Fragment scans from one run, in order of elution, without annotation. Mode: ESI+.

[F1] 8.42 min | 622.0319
129.055 7 / 174.175 10 / 214.992 7 / 219.065 8 / 263.233 7 / 309.975 9 / 333.957 7 / 337.301 8 / 340.082 6 / 413.977 9 / 487.328 11 / 540.012 8 / 541.263 8 / 558.007 7 / 598.493 11 / 619.108 7 / 619.397 8 / 622.027 100

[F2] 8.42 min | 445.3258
167.056 26 / 191.003 24 / 205.200 23 / 301.213 19 / 341.016 52 / 342.010 27 / 359.029 87 / 360.029 42 / 361.035 33 / 425.383 20 / 429.093 76 / 429.411 19 / 430.104 17 / 431.353 21 / 443.312 19 / 443.345 18 / 443.379 17 / 445.330 100

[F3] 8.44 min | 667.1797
221.082 12 / 225.044 17 / 239.095 22 / 281.048 10 / 285.011 13 / 299.060 10 / 324.985 5 / 341.015 34 / 342.017 10 / 343.014 9 / 355.070 45 / 356.069 14 / 359.026 36 / 429.090 100 / 430.088 42 / 431.090 23 / 432.090 9 / 445.120 9

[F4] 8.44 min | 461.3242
102.979 5 / 121.100 5 / 223.063 20 / 224.089 4 / 225.036 11 / 230.193 4 / 266.997 5 / 282.054 7 / 283.033 5 / 297.082 16 / 299.058 17 / 300.062 6 / 373.297 5 / 375.360 4 / 443.386 4 / 445.129 5 / 459.378 5 / 461.323 100

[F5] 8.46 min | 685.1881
207.033 39 / 223.061 50 / 225.042 26 / 226.044 19 / 267.999 19 / 281.052 40 / 285.006 50 / 299.070 70 / 341.021 54 / 342.015 25 / 343.033 22 / 355.069 59 / 371.101 64 / 372.103 100 / 429.085 55 / 431.099 27 / 445.116 60 / 446.122 25

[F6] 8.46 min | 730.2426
125.080 25 / 133.092 30 / 167.088 25 / 175.127 19 / 268.010 30 / 285.252 26 / 348.016 20 / 360.229 26 / 387.320 20 / 388.348 19 / 411.395 21 / 430.088 20 / 431.095 27 / 439.317 20 / 550.341 20 / 671.481 23 / 727.507 47 / 730.242 100

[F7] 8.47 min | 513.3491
105.002 26 / 195.133 24 / 205.192 20 / 207.207 21 / 249.260 27 / 269.246 26 / 288.128 23 / 325.154 24 / 345.157 74 / 401.227 28 / 412.323 20 / 453.364 25 / 455.357 36 / 458.304 33 / 511.339 55 / 511.377 24 / 511.510 20 / 513.344 100

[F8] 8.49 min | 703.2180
207.029 14 / 224.061 20 / 225.036 24 / 281.046 20 / 285.007 28 / 299.054 15 / 315.087 21 / 341.071 14 / 342.015 14 / 343.015 15 / 355.066 25 / 359.021 24 / 371.095 100 / 372.103 32 / 373.100 36 / 429.089 25 / 445.119 23 / 447.117 30

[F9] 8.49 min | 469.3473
105.065 4 / 153.087 4 / 163.154 4 / 167.145 3 / 189.028 3 / 245.093 20 / 246.099 6 / 283.143 19 / 301.156 100 / 302.107 4 / 302.160 9 / 303.162 4 / 314.274 3 / 367.285 3 / 423.360 5 / 466.385 3 / 467.354 4 / 469.343 72

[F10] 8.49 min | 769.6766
101.073 9 / 164.987 9 / 175.129 6 / 179.003 28 / 180.002 7 / 194.998 11 / 196.999 8 / 198.984 7 / 213.005 5 / 220.039 6 / 229.006 10 / 413.345 7 / 436.306 6 / 455.742 6 / 731.437 6 / 767.129 23 / 768.141 9 / 769.675 100

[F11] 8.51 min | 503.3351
85.064 21 / 97.101 29 / 185.013 21 / 251.046 30 / 277.103 20 / 291.192 20 / 307.110 52 / 321.282 18 / 335.190 19 / 345.280 20 / 363.186 37 / 391.210 21 / 392.193 20 / 459.348 20 / 500.419 18 / 501.360 18 / 501.423 25 / 503.333 100

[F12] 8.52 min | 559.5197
123.118 15 / 163.073 16 / 165.155 9 / 222.148 9 / 222.184 9 / 250.180 9 / 343.268 10 / 391.242 11 / 394.220 10 / 403.242 9 / 427.233 13 / 468.418 11 / 486.433 26 / 487.441 22 / 503.326 18 / 525.410 22 / 526.422 9 / 559.523 100

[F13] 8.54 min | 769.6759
164.986 12 / 179.002 28 / 194.995 11 / 198.995 11 / 204.154 6 / 213.005 6 / 230.003 6 / 231.007 6 / 236.150 5 / 249.090 5 / 258.050 6 / 263.093 5 / 321.167 6 / 468.124 5 / 596.055 6 / 767.142 32 / 768.148 8 / 769.672 100

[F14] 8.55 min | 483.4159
89.033 12 / 154.158 8 / 167.173 10 / 184.202 10 / 201.072 9 / 237.199 9 / 256.227 12 / 257.227 15 / 297.221 8 / 329.183 20 / 412.134 8 / 439.349 10 / 441.269 13 / 441.299 18 / 464.400 10 / 465.395 10 / 481.390 14 / 483.422 100

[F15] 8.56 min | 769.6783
179.001 29 / 180.998 8 / 194.995 13 / 195.998 7 / 197.006 10 / 210.044 6 / 213.005 10 / 229.000 6 / 269.086 7 / 273.112 5 / 335.124 5 / 351.211 5 / 366.159 5 / 529.327 5 / 767.107 8 / 768.114 6 / 768.147 9 / 769.671 100

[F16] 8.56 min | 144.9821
103.052 14 / 103.963 15 / 121.966 49 / 122.977 8 / 131.961 39 / 144.979 100

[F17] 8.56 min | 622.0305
115.083 8 / 133.085 6 / 137.058 6 / 165.942 6 / 174.129 7 / 247.254 8 / 250.910 10 / 289.953 6 / 305.216 7 / 309.945 7 / 475.987 7 / 495.256 8 / 540.017 15 / 579.352 11 / 607.390 6 / 620.379 7 / 620.520 7 / 622.026 100

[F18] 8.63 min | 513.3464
170.944 14 / 207.218 14 / 289.095 40 / 289.182 13 / 343.185 14 / 345.164 82 / 346.126 13 / 356.195 12 / 401.223 80 / 402.231 18 / 403.226 13 / 453.779 15 / 457.292 96 / 457.379 14 / 458.278 27 / 458.310 16 / 511.397 19 / 513.348 100

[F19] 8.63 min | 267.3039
194.118 78 / 207.237 75 / 208.218 100 / 226.251 66 / 249.255 24

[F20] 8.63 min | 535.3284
183.137 27 / 184.143 16 / 255.155 12 / 279.175 13 / 282.272 30 / 283.274 14 / 299.068 25 / 305.139 14 / 308.108 13 / 313.315 14 / 336.173 11 / 339.311 11 / 355.074 15 / 380.799 11 / 389.207 12 / 459.395 14 / 497.395 17 / 535.327 100

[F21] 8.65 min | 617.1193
101.071 3 / 111.116 3 / 118.087 3 / 199.167 3 / 226.066 5 / 229.143 3 / 299.068 4 / 301.061 3 / 302.062 3 / 357.073 4 / 358.069 3 / 371.092 3 / 373.101 3 / 375.080 3 / 614.157 3 / 615.430 3 / 615.592 4 / 617.116 100

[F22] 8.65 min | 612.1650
207.033 18 / 223.061 75 / 225.041 36 / 264.098 12 / 281.049 83 / 285.012 14 / 297.082 86 / 299.061 94 / 300.066 15 / 301.052 20 / 355.069 100 / 356.068 28 / 357.062 17 / 371.107 43 / 372.092 23 / 373.080 22 / 595.149 18 / 597.136 17

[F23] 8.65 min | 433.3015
97.073 26 / 111.116 18 / 121.097 14 / 150.024 14 / 178.996 100 / 180.974 17 / 194.995 62 / 195.994 15 / 197.008 38 / 210.989 19 / 214.987 24 / 229.002 22 / 315.310 16 / 317.320 14 / 415.139 31 / 431.182 14 / 431.387 47 / 433.303 61

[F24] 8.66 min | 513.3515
143.109 43 / 149.069 34 / 211.144 39 / 251.046 48 / 260.255 38 / 269.105 32 / 291.076 37 / 329.129 49 / 341.297 65 / 345.178 55 / 457.284 100 / 458.305 35 / 465.428 32 / 473.321 33 / 475.382 30 / 511.353 36 / 511.398 50 / 513.351 75

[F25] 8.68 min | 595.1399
223.064 61 / 224.067 32 / 225.036 17 / 226.043 20 / 250.969 22 / 281.050 61 / 282.059 19 / 297.082 37 / 298.086 46 / 299.059 90 / 300.065 20 / 301.058 21 / 355.068 100 / 356.072 27 / 357.070 17 / 371.105 20 / 373.096 25 / 411.174 28

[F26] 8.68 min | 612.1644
121.094 17 / 221.134 17 / 223.060 48 / 261.220 16 / 268.982 21 / 281.045 60 / 297.080 100 / 298.080 23 / 299.061 61 / 300.068 21 / 338.115 19 / 345.177 18 / 355.069 82 / 371.096 44 / 372.099 16 / 374.089 18 / 565.565 36 / 572.865 18

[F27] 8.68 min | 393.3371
95.087 27 / 97.097 17 / 127.115 14 / 137.134 21 / 151.151 20 / 160.117 16 / 177.087 100 / 207.099 35 / 208.227 17 / 240.854 16 / 275.256 17 / 283.147 41 / 329.195 14 / 351.342 17 / 358.247 15 / 391.292 18 / 391.334 14 / 391.379 19

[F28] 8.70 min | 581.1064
91.057 29 / 117.078 28 / 342.020 35 / 400.984 58 / 402.986 39 / 443.349 28 / 475.011 62 / 476.005 56 / 563.068 95 / 564.082 35 / 564.161 29 / 565.064 100 / 578.364 29 / 578.439 65 / 578.550 37 / 579.104 66 / 579.567 34 / 581.109 37

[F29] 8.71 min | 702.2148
125.131 37 / 138.098 50 / 163.109 37 / 168.048 61 / 224.962 35 / 225.053 39 / 242.080 52 / 267.999 75 / 282.221 44 / 286.029 74 / 291.096 34 / 355.085 56 / 371.107 53 / 429.084 80 / 513.340 40 / 584.386 37 / 621.407 45 / 699.164 100

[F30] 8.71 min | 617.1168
101.067 24 / 127.116 34 / 175.135 24 / 179.148 26 / 210.176 23 / 274.928 28 / 329.175 23 / 340.296 25 / 345.156 27 / 346.172 26 / 433.306 27 / 476.436 29 / 579.504 44 / 582.478 23 / 614.600 35 / 615.469 25 / 615.581 76 / 617.116 100

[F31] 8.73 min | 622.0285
109.079 4 / 115.084 5 / 124.089 6 / 137.132 4 / 138.900 4 / 174.999 4 / 231.207 6 / 265.958 4 / 331.977 5 / 455.981 4 / 507.357 4 / 540.011 7 / 559.065 5 / 619.477 4 / 620.324 6 / 620.445 6 / 620.527 4 / 622.029 100

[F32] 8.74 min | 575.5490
97.094 3 / 117.088 5 / 123.116 6 / 123.133 4 / 125.155 3 / 178.081 3 / 436.418 10 / 437.422 5 / 459.293 3 / 474.469 5 / 484.458 4 / 500.451 7 / 502.464 36 / 503.466 7 / 557.459 6 / 573.478 5 / 573.542 33 / 575.555 100

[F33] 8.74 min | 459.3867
97.101 12 / 105.001 24 / 107.067 12 / 113.136 15 / 139.145 18 / 151.151 14 / 201.165 11 / 207.203 15 / 219.206 13 / 237.221 12 / 241.219 40 / 271.287 11 / 385.271 11 / 417.320 12 / 417.364 11 / 439.354 17 / 457.324 15 / 459.389 100

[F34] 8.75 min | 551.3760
101.069 21 / 109.099 24 / 137.133 19 / 153.093 33 / 161.134 20 / 166.099 27 / 193.191 18 / 214.984 26 / 262.209 23 / 313.176 42 / 331.337 18 / 362.949 22 / 371.221 19 / 490.362 26 / 493.449 22 / 511.277 18 / 549.314 25 / 551.376 100

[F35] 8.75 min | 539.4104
123.127 6 / 172.987 5 / 253.247 6 / 266.858 5 / 282.279 29 / 283.283 9 / 300.315 5 / 313.145 6 / 373.190 10 / 429.257 8 / 485.319 6 / 499.271 8 / 536.590 7 / 537.350 8 / 537.396 18 / 537.430 7 / 537.528 17 / 539.412 100

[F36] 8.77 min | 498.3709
121.013 2 / 159.021 36 / 160.025 4 / 215.083 100 / 216.086 10 / 256.109 3 / 271.145 52 / 272.151 4 / 312.174 5 / 383.274 5 / 439.337 47 / 440.338 12

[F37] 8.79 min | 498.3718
120.995 2 / 159.020 50 / 169.198 2 / 215.082 100 / 216.086 10 / 271.145 53 / 272.146 14 / 289.161 2 / 312.174 5 / 355.291 3 / 383.264 3 / 383.297 2 / 439.332 63 / 440.337 10 / 475.397 5 / 480.361 4

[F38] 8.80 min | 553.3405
91.052 4 / 124.089 4 / 139.156 4 / 209.145 4 / 257.210 15 / 345.316 5 / 355.289 11 / 356.285 4 / 441.209 10 / 497.281 100 / 498.281 24 / 537.453 18 / 538.308 8 / 540.311 5 / 550.631 9 / 551.314 4 / 551.381 16 / 551.625 11

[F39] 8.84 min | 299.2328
88.038 30 / 111.120 10 / 114.012 10 / 162.905 8 / 188.122 10 / 214.098 8 / 229.192 13 / 241.077 8 / 255.129 6 / 256.175 12 / 256.225 100 / 257.230 21 / 267.025 11 / 282.200 8 / 283.066 11 / 299.235 6

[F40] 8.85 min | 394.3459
83.090 11 / 109.100 18 / 113.105 10 / 115.108 10 / 123.111 10 / 124.125 9 / 127.144 10 / 139.148 11 / 151.140 8 / 193.177 9 / 209.223 10 / 213.215 9 / 249.257 9 / 251.145 12 / 251.231 9 / 358.363 9 / 359.364 15 / 394.346 100

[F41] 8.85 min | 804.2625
161.982 17 / 221.091 16 / 222.078 17 / 242.174 16 / 285.010 15 / 297.082 16 / 299.072 18 / 325.208 25 / 331.719 18 / 375.125 18 / 383.247 16 / 430.073 14 / 539.278 15 / 616.568 17 / 745.598 18 / 746.576 16 / 802.724 19 / 804.251 100

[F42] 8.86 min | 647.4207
109.076 4 / 254.215 4 / 291.076 4 / 294.237 4 / 346.165 4 / 348.097 4 / 367.102 6 / 423.174 16 / 479.230 7 / 535.304 6 / 536.302 8 / 590.390 4 / 591.353 19 / 592.347 5 / 592.547 4 / 633.541 4 / 645.357 4 / 647.422 100

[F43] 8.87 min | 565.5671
109.101 8 / 123.080 8 / 168.181 7 / 184.208 9 / 281.293 17 / 282.237 8 / 282.279 53 / 283.280 22 / 299.298 20 / 309.327 20 / 310.312 57 / 311.313 29 / 327.337 14 / 386.373 7 / 524.813 9 / 562.444 7 / 563.375 9 / 565.559 100

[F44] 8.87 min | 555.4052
88.038 8 / 95.088 7 / 97.108 7 / 153.137 7 / 159.114 7 / 175.111 7 / 221.151 7 / 241.109 7 / 243.170 8 / 249.112 7 / 256.220 10 / 257.233 7 / 273.261 9 / 329.178 11 / 387.159 7 / 537.461 8 / 553.400 27 / 555.405 100

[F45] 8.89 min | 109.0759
108.080 39 / 109.076 100 / 109.101 32 / 109.140 5

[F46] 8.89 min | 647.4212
101.096 15 / 109.098 14 / 111.114 18 / 193.194 15 / 282.991 16 / 301.099 15 / 315.116 13 / 346.171 20 / 423.176 23 / 481.241 15 / 535.299 15 / 538.312 15 / 587.308 14 / 644.639 17 / 645.373 20 / 645.470 19 / 645.649 13 / 647.419 100

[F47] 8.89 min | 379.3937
111.119 15 / 113.135 20 / 123.077 32 / 133.098 21 / 139.151 23 / 151.147 21 / 167.170 21 / 193.203 29 / 219.208 21 / 233.233 18 / 261.247 26 / 283.148 19 / 317.327 21 / 340.359 100 / 359.298 21 / 361.400 22 / 363.316 24 / 363.353 22

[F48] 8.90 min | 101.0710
101.071 100 / 101.108 20

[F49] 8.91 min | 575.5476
109.101 5 / 137.134 5 / 182.896 5 / 183.184 5 / 199.180 4 / 224.992 4 / 295.269 6 / 363.214 5 / 406.199 5 / 465.395 4 / 466.261 6 / 476.465 6 / 500.449 11 / 501.449 6 / 502.458 12 / 560.611 5 / 573.537 22 / 575.550 100

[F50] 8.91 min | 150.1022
121.091 26 / 136.100 26 / 150.101 100

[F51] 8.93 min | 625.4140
101.076 9 / 124.086 11 / 213.144 16 / 244.067 12 / 246.991 10 / 251.235 13 / 313.180 32 / 322.311 12 / 335.214 100 / 336.216 15 / 371.135 13 / 385.195 18 / 386.207 14 / 478.009 10 / 510.329 11 / 622.030 41 / 623.022 33 / 623.381 35

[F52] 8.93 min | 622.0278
105.988 8 / 130.097 10 / 149.097 7 / 189.162 10 / 249.900 8 / 268.919 9 / 269.946 11 / 335.218 18 / 361.158 8 / 385.203 9 / 399.136 7 / 439.367 9 / 441.214 8 / 555.497 7 / 598.318 9 / 603.419 10 / 618.596 8 / 622.030 100

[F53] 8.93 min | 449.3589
111.111 11 / 149.022 15 / 189.154 14 / 253.216 12 / 257.227 21 / 279.166 16 / 308.205 15 / 343.336 13 / 374.337 18 / 383.345 13 / 387.369 14 / 391.314 11 / 391.355 10 / 411.404 21 / 415.402 24 / 429.385 16 / 447.420 13 / 449.356 100

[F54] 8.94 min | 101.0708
100.074 21 / 101.072 100

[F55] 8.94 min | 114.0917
113.080 9 / 114.090 100

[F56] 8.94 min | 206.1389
102.052 24 / 163.086 12 / 188.129 18 / 206.142 100

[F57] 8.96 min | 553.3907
127.109 11 / 165.130 19 / 211.173 10 / 280.257 14 / 313.170 9 / 313.202 17 / 338.228 10 / 341.234 10 / 371.099 9 / 372.129 14 / 524.435 10 / 535.447 10 / 537.496 12 / 550.619 18 / 551.370 16 / 551.578 9 / 551.634 25 / 553.391 100

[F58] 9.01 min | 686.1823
207.031 54 / 223.063 60 / 224.065 23 / 225.042 38 / 267.001 31 / 281.049 88 / 285.011 21 / 297.083 34 / 299.060 85 / 341.015 19 / 355.070 88 / 356.070 46 / 357.071 32 / 359.031 18 / 371.105 75 / 429.087 51 / 430.091 18 / 686.184 100

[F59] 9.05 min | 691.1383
210.034 3 / 266.996 4 / 281.059 3 / 282.055 5 / 283.035 3 / 285.023 4 / 297.079 3 / 299.059 3 / 301.066 4 / 355.070 7 / 356.072 9 / 357.067 6 / 373.095 5 / 374.090 4 / 688.152 4 / 689.191 3 / 689.583 3 / 691.135 100

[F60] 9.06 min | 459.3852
95.088 25 / 121.012 16 / 181.194 13 / 189.164 36 / 193.189 22 / 200.243 13 / 261.143 14 / 273.184 27 / 311.282 21 / 349.187 26 / 357.313 18 / 403.312 15 / 422.383 16 / 439.360 13 / 441.415 16 / 457.381 29 / 457.409 25 / 459.391 100

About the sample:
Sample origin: Homo sapiens
Mass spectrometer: maXis
Study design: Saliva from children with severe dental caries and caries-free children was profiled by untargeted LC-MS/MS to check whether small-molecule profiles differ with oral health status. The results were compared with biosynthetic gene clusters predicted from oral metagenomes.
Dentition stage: Mixed
Extract: methanol-water (4:1)
Material: saliva
Method: C18 reverse phase, ESI positive, maXis
Clinical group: healthy, caries free
Data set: Children Saliva
Tags: Saliva Childhood Caries Health
Accession: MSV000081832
